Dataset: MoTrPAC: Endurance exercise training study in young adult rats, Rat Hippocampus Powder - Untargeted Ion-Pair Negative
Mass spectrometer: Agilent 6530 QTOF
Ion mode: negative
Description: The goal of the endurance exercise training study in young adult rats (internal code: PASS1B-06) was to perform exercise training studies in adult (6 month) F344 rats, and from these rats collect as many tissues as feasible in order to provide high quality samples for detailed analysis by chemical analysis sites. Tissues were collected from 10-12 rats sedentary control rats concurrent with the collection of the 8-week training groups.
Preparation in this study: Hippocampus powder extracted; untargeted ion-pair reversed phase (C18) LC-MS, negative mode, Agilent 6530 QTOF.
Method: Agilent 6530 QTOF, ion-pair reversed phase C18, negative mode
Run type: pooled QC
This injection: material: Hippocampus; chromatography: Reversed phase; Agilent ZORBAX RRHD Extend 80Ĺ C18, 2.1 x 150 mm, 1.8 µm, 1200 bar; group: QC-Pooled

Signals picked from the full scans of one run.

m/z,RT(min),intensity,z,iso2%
645.493,16.23,1.1e3,-,-
923.557,16.23,1.0e3,-,-
368.238,16.23,1.0e3,-,-
1038.019,16.25,1.9e3,1,-
804.225,16.28,2.8e3,1,-
634.270,16.28,2.6e3,1,-
486.876,16.28,2.5e3,-,-
1059.159,16.28,1.6e3,1,-
1144.135,16.28,1.4e3,-,-
949.536,16.28,9.6e2,-,-
435.288,16.30,2.5e3,-,-
889.201,16.30,2.3e3,-,-
546.316,16.30,1.7e3,-,-
974.179,16.30,1.5e3,-,-
418.299,16.30,9.8e2,-,-
719.246,16.31,2.6e3,1,-
828.503,16.31,1.1e3,-,-
578.354,16.33,1.2e3,-,-
953.041,16.35,1.9e3,-,-
915.529,16.35,1.2e3,-,-
1124.207,16.35,1.0e3,-,-
998.743,16.36,1.2e3,-,-
566.384,16.36,1.0e3,-,-
569.356,16.36,1.0e3,-,-
496.310,16.36,9.9e2,-,-
444.315,16.38,2.5e3,1,-
492.321,16.38,1.6e3,-,-
491.325,16.38,1.2e3,-,-
604.365,16.40,2.7e3,-,-
889.523,16.40,2.4e3,-,-
729.592,16.40,1.1e3,-,-
1049.012,16.41,1.6e3,2,-
933.541,16.41,1.4e3,-,-
1039.232,16.41,1.1e3,-,-
1168.700,16.41,9.8e2,-,-
392.240,16.41,9.8e2,-,-
402.297,16.41,9.6e2,-,-
307.264,16.43,2.0e3,-,-
886.565,16.43,2.0e3,-,-
868.064,16.43,1.7e3,-,-
913.581,16.45,1.5e3,1,-
339.200,16.46,1.2e3,-,-
835.049,16.46,9.4e2,-,-
665.093,16.46,9.4e2,-,-
947.550,16.46,9.3e2,-,-
1050.508,16.46,9.1e2,-,-
882.516,16.48,1.4e3,1,-
467.287,16.48,1.3e3,-,-
890.525,16.48,1.2e3,-,-
929.111,16.48,1.1e3,-,-
810.493,16.48,1.0e3,-,-
854.515,16.48,9.9e2,-,-
852.518,16.48,9.5e2,-,-
861.505,16.49,1.7e3,1,-
931.529,16.49,1.5e3,-,-
852.501,16.49,1.4e3,-,-
390.312,16.49,1.1e3,-,-
387.027,16.49,9.1e2,-,-
269.249,16.51,1.3e3,-,-
351.253,16.51,1.2e3,-,-
761.801,16.51,9.6e2,-,-
1115.501,16.53,3.1e3,2,-
1094.012,16.53,1.6e3,2,-
843.551,16.53,1.2e3,-,-
1104.026,16.53,1.1e3,1,-
1083.023,16.54,3.5e3,2,-
1136.503,16.54,1.0e3,2,-
1157.990,16.56,1.9e3,2,-
1094.512,16.56,1.7e3,2,-
748.486,16.56,1.2e3,-,-
937.576,16.56,1.2e3,1,-
935.548,16.56,1.0e3,-,-
822.603,16.58,3.9e3,-,-
1064.026,16.58,1.9e3,-,-
963.539,16.58,1.1e3,-,-
1077.143,16.58,9.5e2,-,-
1083.723,16.58,9.3e2,-,-
826.489,16.61,1.7e3,-,-
459.328,16.61,1.2e3,-,-
566.101,16.61,9.5e2,-,-
736.056,16.63,9.9e2,-,-
830.518,16.64,9.7e2,-,-
835.512,16.66,1.4e3,1,-
572.312,16.66,1.1e3,-,-
827.493,16.66,9.2e2,-,-
820.596,16.68,1.4e3,-,-
904.558,16.68,1.4e3,-,-
824.472,16.68,1.1e3,-,-
1105.468,16.68,9.8e2,-,-
396.147,16.71,1.5e3,-,-
879.519,16.71,1.4e3,-,-
907.539,16.73,2.3e3,-,-
891.535,16.73,1.6e3,1,-
1076.499,16.73,1.3e3,-,-
992.523,16.73,9.9e2,-,-
651.402,16.73,9.2e2,-,-
417.323,16.74,3.3e3,1,-
544.281,16.74,2.4e3,1,-
881.512,16.74,1.3e3,-,-
781.080,16.74,9.5e2,-,-
